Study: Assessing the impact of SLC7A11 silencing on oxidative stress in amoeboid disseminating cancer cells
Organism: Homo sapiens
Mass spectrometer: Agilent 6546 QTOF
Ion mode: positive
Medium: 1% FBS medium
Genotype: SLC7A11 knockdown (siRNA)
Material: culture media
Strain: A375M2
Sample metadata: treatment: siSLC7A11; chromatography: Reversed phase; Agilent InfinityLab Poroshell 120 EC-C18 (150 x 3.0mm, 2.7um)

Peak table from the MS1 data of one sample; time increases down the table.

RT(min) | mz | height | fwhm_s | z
11.03 | 304.208 | 8.4e3 | 4 | -
11.05 | 1695.904 | 6.1e3 | 9 | -
11.08 | 176.969 | 8.4e3 | 11 | -
11.10 | 456.174 | 9.3e3 | 5 | -
11.12 | 214.915 | 3.5e4 | 17 | -
11.12 | 196.905 | 2.9e4 | 17 | -
11.12 | 440.143 | 1.5e4 | 11 | 1
11.12 | 158.958 | 1.4e4 | 17 | -
11.12 | 841.234 | 1.2e4 | 5 | -
11.12 | 102.924 | 6.7e3 | 15 | -
11.12 | 462.124 | 6.4e3 | 9 | -
11.12 | 116.940 | 6.3e3 | 12 | -
11.13 | 337.078 | 1.4e4 | 5 | -
11.13 | 841.437 | 1.2e4 | 5 | -
11.13 | 841.037 | 1.1e4 | 6 | -
11.13 | 1051.791 | 9.5e3 | 5 | -
11.13 | 399.022 | 9.2e3 | 13 | -
11.13 | 1051.038 | 8.6e3 | 6 | 2
11.13 | 1050.790 | 8.1e3 | 4 | 2
11.13 | 568.967 | 7.6e3 | 10 | -
11.13 | 841.639 | 7.0e3 | 5 | -
11.15 | 273.087 | 2.1e4 | 15 | -
11.15 | 197.006 | 2.0e4 | 11 | -
11.15 | 273.163 | 2.0e4 | 9 | -
11.15 | 118.919 | 1.8e4 | 17 | -
11.15 | 377.040 | 1.3e4 | 14 | -
11.15 | 274.093 | 1.2e4 | 13 | -
11.15 | 374.032 | 6.9e3 | 7 | -
11.17 | 393.005 | 1.8e4 | 14 | 1
11.17 | 261.018 | 1.0e4 | 17 | -
11.17 | 236.897 | 8.6e3 | 10 | -
11.18 | 549.107 | 1.7e4 | 7 | 1
11.18 | 866.248 | 7.2e3 | 5 | -
11.20 | 318.138 | 2.4e4 | 6 | 1
11.20 | 197.126 | 7.6e3 | 17 | -
11.22 | 304.208 | 1.2e4 | 6 | -
11.22 | 1082.547 | 7.9e3 | 7 | 2
11.22 | 1082.300 | 7.0e3 | 10 | 2
11.22 | 745.111 | 6.2e3 | 8 | -
11.23 | 606.251 | 2.9e4 | 6 | 1
11.23 | 353.087 | 1.8e4 | 10 | 1
11.23 | 628.233 | 1.8e4 | 9 | 1
11.23 | 353.043 | 7.6e3 | 11 | -
11.23 | 329.058 | 7.6e3 | 9 | -
11.23 | 217.094 | 7.5e3 | 9 | -
11.25 | 104.051 | 2.3e4 | 9 | -
11.25 | 374.109 | 2.2e4 | 7 | -
11.25 | 112.020 | 2.1e4 | 9 | -
11.25 | 567.020 | 1.9e4 | 11 | -
11.25 | 203.079 | 1.9e4 | 9 | -
11.25 | 162.089 | 1.4e4 | 9 | -
11.25 | 230.137 | 1.0e4 | 9 | -
11.25 | 143.062 | 9.1e3 | 8 | -
11.25 | 158.056 | 8.8e3 | 8 | -
11.25 | 523.031 | 8.6e3 | 10 | -
11.25 | 912.717 | 8.3e3 | 6 | -
11.25 | 120.079 | 7.5e3 | 13 | -
11.25 | 551.051 | 6.9e3 | 7 | -
11.27 | 116.069 | 4.2e4 | 9 | -
11.27 | 705.216 | 3.9e4 | 7 | 1
11.27 | 220.040 | 2.8e4 | 9 | -
11.27 | 661.228 | 2.7e4 | 7 | 1
11.27 | 257.086 | 2.4e4 | 10 | -
11.27 | 235.105 | 2.3e4 | 9 | 1
11.27 | 292.096 | 2.2e4 | 8 | -
11.27 | 159.089 | 2.2e4 | 10 | -
11.27 | 194.061 | 2.0e4 | 8 | -
11.27 | 391.065 | 1.8e4 | 9 | 1
11.27 | 202.029 | 1.8e4 | 9 | -
11.27 | 176.067 | 1.6e4 | 9 | -
11.27 | 111.090 | 1.6e4 | 9 | -
11.27 | 291.112 | 1.5e4 | 9 | -
11.27 | 145.076 | 1.4e4 | 11 | -
11.27 | 192.045 | 1.4e4 | 9 | -
11.27 | 142.030 | 1.3e4 | 9 | -
11.27 | 137.040 | 1.2e4 | 7 | -
11.27 | 139.085 | 1.2e4 | 9 | -
11.27 | 229.130 | 1.1e4 | 10 | -
11.27 | 273.051 | 1.1e4 | 7 | -
11.27 | 397.075 | 1.0e4 | 10 | -
11.27 | 147.024 | 1.0e4 | 7 | -
11.27 | 213.097 | 1.0e4 | 8 | -
11.27 | 699.174 | 1.0e4 | 7 | -
11.27 | 311.157 | 9.7e3 | 8 | -
11.27 | 157.095 | 9.7e3 | 8 | -
11.27 | 113.106 | 7.9e3 | 9 | -
11.27 | 977.988 | 7.2e3 | 5 | -
11.27 | 912.928 | 7.2e3 | 6 | -
11.27 | 257.125 | 7.0e3 | 7 | -
11.27 | 301.114 | 6.9e3 | 10 | -
11.27 | 185.068 | 6.8e3 | 8 | -
11.27 | 287.115 | 6.6e3 | 6 | -
11.27 | 978.278 | 6.6e3 | 6 | -
11.27 | 682.224 | 6.4e3 | 4 | -
11.27 | 655.186 | 6.0e3 | 5 | -
11.27 | 269.093 | 6.0e3 | 8 | -
11.28 | 231.146 | 3.2e4 | 9 | -
11.28 | 194.079 | 1.9e4 | 10 | -
11.28 | 235.071 | 1.8e4 | 9 | -
11.28 | 743.164 | 1.7e4 | 8 | 1
